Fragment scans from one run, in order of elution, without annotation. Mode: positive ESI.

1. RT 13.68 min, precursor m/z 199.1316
{"mz": [69.039, 69.074, 81.077, 83.086, 95.086, 97.103, 107.087, 107.094, 111.045, 111.118, 125.098, 135.081, 135.114, 140.962, 153.046, 153.092, 153.108, 153.125, 157.968, 157.984, 171.140, 181.130, 199.132], "intensity": [8, 24, 4, 17, 4, 34, 6, 5, 19, 96, 85, 41, 7, 5, 15, 24, 18, 9, 17, 4, 36, 4, 100]}

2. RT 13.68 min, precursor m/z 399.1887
{"mz": [193.076, 202.106, 211.092, 381.125, 381.179, 399.188], "intensity": [3, 4, 37, 2, 38, 100]}

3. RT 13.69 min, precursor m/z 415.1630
{"mz": [202.109, 209.049, 227.060, 245.071, 379.104, 384.740, 397.153, 415.162], "intensity": [3, 13, 74, 9, 6, 3, 3, 100]}

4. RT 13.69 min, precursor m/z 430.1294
{"mz": [123.117, 159.064, 216.124, 242.031, 298.201, 366.112, 370.106, 394.107, 412.118, 430.131], "intensity": [5, 5, 100, 3, 3, 3, 4, 5, 54, 19]}

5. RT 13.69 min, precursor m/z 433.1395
{"mz": [123.119, 143.095, 156.978, 158.996, 166.154, 171.000, 197.129, 202.105, 211.094, 216.121, 218.130, 227.021, 244.035, 245.033, 245.140, 263.049, 284.180, 284.198, 284.690, 317.149, 345.065, 373.106, 396.972, 397.198, 415.127, 415.179, 433.136], "intensity": [4, 4, 8, 7, 4, 4, 20, 9, 3, 6, 7, 14, 8, 57, 17, 3, 3, 4, 3, 3, 5, 3, 15, 3, 83, 3, 100]}

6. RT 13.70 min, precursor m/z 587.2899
{"mz": [229.160, 301.053, 321.122, 381.183, 399.187, 417.195, 456.187, 587.283], "intensity": [7, 3, 3, 12, 100, 4, 3, 11]}

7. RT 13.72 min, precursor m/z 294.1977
{"mz": [81.070, 85.066, 123.118, 140.142, 143.094, 145.051, 158.974, 162.069, 165.089, 171.127, 175.121, 175.978, 184.137, 188.011, 188.982, 201.111, 202.109, 205.102, 206.023, 208.811, 209.153, 216.128, 227.133, 228.134, 243.143, 245.147, 248.125, 250.161, 258.168, 261.104, 271.178, 276.123, 276.163, 284.188, 284.684, 285.186], "intensity": [7, 9, 35, 9, 17, 18, 18, 7, 7, 21, 11, 6, 11, 20, 9, 14, 100, 7, 14, 14, 10, 17, 7, 9, 8, 19, 12, 12, 23, 9, 9, 12, 26, 20, 9, 14]}

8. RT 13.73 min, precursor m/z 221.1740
{"mz": [57.073, 59.050, 69.071, 87.080, 117.091, 121.027, 121.066, 127.106, 134.106, 135.114, 137.059, 137.094, 145.122, 151.076, 151.110, 153.092, 163.131, 165.083, 165.099, 175.043, 175.150, 179.110, 193.160, 203.064, 203.140, 203.156, 203.169, 203.185, 206.158, 221.173], "intensity": [4, 2, 6, 13, 6, 1, 6, 4, 5, 3, 2, 10, 22, 5, 2, 8, 3, 5, 6, 6, 13, 2, 15, 3, 6, 3, 5, 3, 4, 100]}

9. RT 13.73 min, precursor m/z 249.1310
{"mz": [75.029, 129.073, 137.057, 157.099, 157.130, 161.091, 161.105, 185.063, 203.067, 203.098, 207.084, 207.099, 231.079, 231.095, 231.117, 231.159, 249.130], "intensity": [12, 8, 3, 16, 3, 3, 4, 8, 8, 3, 69, 11, 7, 6, 23, 3, 100]}

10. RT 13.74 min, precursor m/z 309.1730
{"mz": [81.070, 120.061, 123.114, 137.093, 137.104, 143.092, 145.048, 155.084, 165.091, 176.109, 183.074, 183.111, 184.136, 193.102, 194.120, 202.112, 203.118, 209.135, 210.076, 216.128, 221.150, 227.143, 245.153, 263.115, 263.173, 271.185, 273.153, 284.187, 284.699, 291.171, 291.222, 292.176], "intensity": [5, 4, 12, 8, 3, 14, 10, 14, 8, 7, 8, 4, 10, 5, 3, 33, 8, 3, 3, 5, 20, 10, 11, 4, 25, 4, 4, 10, 8, 100, 4, 4]}

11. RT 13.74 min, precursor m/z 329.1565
{"mz": [123.117, 137.061, 143.094, 145.048, 159.066, 170.154, 174.988, 183.062, 184.143, 184.166, 193.139, 202.106, 203.111, 216.121, 227.145, 242.025, 243.139, 247.033, 255.119, 271.269, 283.016, 283.047, 283.075, 283.092, 283.143, 284.179, 285.198, 288.042, 291.041, 293.154, 302.197, 311.126, 311.198, 311.234, 324.239, 329.158], "intensity": [6, 5, 2, 5, 2, 6, 2, 3, 2, 2, 2, 17, 4, 2, 2, 2, 5, 3, 15, 3, 2, 4, 2, 2, 2, 2, 2, 2, 2, 2, 6, 3, 2, 2, 2, 100]}

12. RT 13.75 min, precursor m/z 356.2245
{"mz": [81.073, 123.117, 143.096, 145.047, 166.162, 184.135, 190.126, 193.134, 197.125, 197.167, 202.106, 215.115, 216.124, 225.162, 227.138, 228.127, 239.184, 242.144, 243.169, 245.149, 250.155, 251.158, 267.002, 267.995, 284.191, 284.684, 285.189, 298.164, 302.198, 306.125, 310.098, 323.209, 324.209, 338.234, 339.243, 346.154], "intensity": [13, 49, 29, 29, 15, 16, 12, 13, 19, 25, 100, 11, 39, 27, 13, 19, 10, 16, 30, 32, 20, 11, 17, 20, 18, 17, 12, 10, 12, 9, 10, 10, 14, 18, 9, 22]}

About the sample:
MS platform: TripleTOF 5600
Preparation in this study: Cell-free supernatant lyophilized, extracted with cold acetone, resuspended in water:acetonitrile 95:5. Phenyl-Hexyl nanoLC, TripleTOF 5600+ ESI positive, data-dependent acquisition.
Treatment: 1 M NaCl (optimal)
Method: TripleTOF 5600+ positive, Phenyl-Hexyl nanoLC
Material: culture medium
Run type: medium control
Study: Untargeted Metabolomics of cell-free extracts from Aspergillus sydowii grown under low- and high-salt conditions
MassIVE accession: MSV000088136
